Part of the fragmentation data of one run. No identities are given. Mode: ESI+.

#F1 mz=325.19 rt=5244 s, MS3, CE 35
157.113/61 | 168.928/54 | 171.029/42 | 184.380/42 | 198.890/43 | 247.196/149 | 249.468/56 | 297.424/45 | 307.337/1000

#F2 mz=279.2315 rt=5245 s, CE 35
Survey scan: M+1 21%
94.962/105 | 109.016/62 | 122.999/154 | 135.133/43 | 137.024/164 | 146.934/59 | 148.992/82 | 150.970/176 | 159.183/41 | 161.179/77 | 163.108/87 | 165.059/102 | 173.078/130 | 177.088/135 | 179.207/172 | 180.993/174 | 182.978/46 | 187.091/127 | 191.109/79 | 195.152/188 | 201.158/54 | 205.095/161 | 209.069/362 | 219.217/88 | 223.135/315 | 233.104/55 | 237.194/73 | 243.282/678 | 261.273/1000

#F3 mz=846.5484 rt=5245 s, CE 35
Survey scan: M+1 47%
534.343/56 | 688.397/568 | 728.464/835 | 792.507/261 | 810.510/853 | 811.395/46 | 828.576/1000

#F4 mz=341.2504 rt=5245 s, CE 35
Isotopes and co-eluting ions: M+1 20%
135.109/84 | 168.952/55 | 299.207/59 | 305.254/74 | 323.322/1000

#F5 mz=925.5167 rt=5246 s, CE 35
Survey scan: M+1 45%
478.899/224 | 561.583/190 | 581.294/223 | 582.873/173 | 627.765/258 | 665.327/740 | 679.224/603 | 698.804/365 | 795.187/555 | 848.448/265 | 861.137/258 | 887.924/427 | 889.846/1000 | 907.709/856

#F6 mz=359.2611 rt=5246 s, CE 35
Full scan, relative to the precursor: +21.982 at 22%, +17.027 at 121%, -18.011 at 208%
251.245/241 | 265.189/61 | 341.252/1000

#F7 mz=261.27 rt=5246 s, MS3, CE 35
134.920/70 | 145.111/46 | 153.074/61 | 159.142/52 | 163.104/50 | 172.955/74 | 174.999/55 | 177.176/94 | 189.135/101 | 232.915/99 | 243.212/1000

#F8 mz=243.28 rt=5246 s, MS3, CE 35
59.788/62 | 118.764/50 | 121.118/99 | 133.089/141 | 135.018/160 | 145.039/108 | 147.062/306 | 149.169/63 | 159.101/439 | 161.133/192 | 163.243/63 | 173.100/1000 | 175.265/56 | 187.157/661 | 201.319/263 | 215.066/138

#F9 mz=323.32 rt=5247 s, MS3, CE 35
121.054/83 | 135.075/104 | 138.939/42 | 149.022/62 | 154.895/51 | 157.118/113 | 164.904/98 | 169.080/486 | 182.971/773 | 193.111/80 | 197.082/146 | 205.400/79 | 211.041/104 | 239.306/54 | 245.410/169 | 247.173/302 | 253.292/71 | 255.112/96 | 265.349/50 | 267.260/48 | 281.283/54 | 287.262/262 | 295.281/91 | 303.253/81 | 305.300/1000 | 307.176/73

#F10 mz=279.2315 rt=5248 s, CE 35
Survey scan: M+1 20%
94.971/99 | 109.114/88 | 122.995/162 | 135.029/62 | 137.015/213 | 147.158/50 | 151.077/207 | 161.165/106 | 163.010/87 | 165.011/209 | 167.068/57 | 173.036/106 | 177.166/113 | 179.131/168 | 181.070/137 | 183.142/44 | 187.112/105 | 191.163/158 | 195.075/210 | 197.034/48 | 205.129/141 | 209.170/318 | 219.161/80 | 223.184/285 | 237.209/57 | 243.259/758 | 261.204/1000

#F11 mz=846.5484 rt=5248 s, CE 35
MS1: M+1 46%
688.452/691 | 728.533/632 | 746.535/75 | 766.854/48 | 792.518/133 | 810.488/703 | 827.959/222 | 828.584/1000

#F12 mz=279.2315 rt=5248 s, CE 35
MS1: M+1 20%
95.088/102 | 95.923/57 | 121.991/69 | 122.993/103 | 124.024/64 | 137.005/163 | 138.073/127 | 151.124/142 | 152.170/87 | 159.091/61 | 165.057/85 | 166.189/64 | 167.059/70 | 168.046/81 | 173.105/47 | 174.103/96 | 177.039/74 | 178.149/149 | 179.213/87 | 180.184/177 | 181.210/62 | 182.103/57 | 184.071/61 | 188.210/81 | 192.077/164 | 195.002/164 | 196.067/193 | 206.117/160 | 209.037/118 | 210.122/219 | 220.213/147 | 224.151/186 | 238.288/52 | 244.134/958 | 249.092/234 | 262.149/1000

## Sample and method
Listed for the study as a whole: food metagenome, blank sample
MS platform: LTQ-FT (Thermo Fisher Scientific)
Sample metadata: organism: food metagenome; food: Tofu
Study: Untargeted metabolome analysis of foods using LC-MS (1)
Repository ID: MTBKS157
